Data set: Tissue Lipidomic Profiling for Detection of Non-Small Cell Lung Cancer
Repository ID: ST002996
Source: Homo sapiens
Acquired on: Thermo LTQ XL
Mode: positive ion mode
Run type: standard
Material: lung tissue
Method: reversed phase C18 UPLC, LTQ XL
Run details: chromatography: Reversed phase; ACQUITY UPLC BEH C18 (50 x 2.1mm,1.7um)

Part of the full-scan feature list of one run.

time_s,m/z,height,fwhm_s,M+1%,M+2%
521,739.627,1.4e6,138,-,-
526,787.625,5.1e5,123,-,-
530,522.597,1.3e6,44,45,-
530,760.607,6.8e5,130,-,-
537,738.623,2.7e6,138,-,-
538,765.643,2.1e6,133,-,-
541,786.622,9.6e5,88,-,-
541,790.558,4.3e5,141,-,-
542,766.646,6.9e5,116,-,-
545,764.639,4.2e6,134,-,-
547,641.627,9.3e5,21,-,-
547,698.218,4.7e5,20,-,-
548,684.203,6.7e7,20,63,47
552,640.623,2.0e6,21,-,-
552,712.607,4.7e5,122,-,-
588,596.597,9.4e6,23,42,10
599,149.082,4.9e5,775,-,-
604,778.655,1.0e6,129,-,-
604,665.532,6.5e5,29,46,-
608,752.639,6.6e5,128,-,-
608,779.658,5.8e5,116,-,-
715,799.247,9.6e5,23,71,-
716,785.232,6.8e5,25,62,44
718,758.221,3.8e7,25,71,57
719,801.245,5.3e5,22,58,-
723,591.495,6.8e6,26,40,9
723,668.654,7.4e5,26,54,-
723,1160.002,5.3e5,19,82,39
725,607.469,1.3e6,28,-,-
727,551.503,4.5e5,27,-,-
729,608.473,4.8e5,26,-,-
750,258.131,8.4e5,618,-,-
775,624.628,3.1e6,43,51,-
796,493.348,6.4e5,626,30,-
799,443.394,1.1e6,77,-,-
799,355.368,4.5e5,55,-,-
801,415.389,1.7e6,46,31,-
801,428.384,1.6e6,40,27,-
801,1068.775,7.3e5,23,-,-
801,922.289,5.8e5,16,-,-
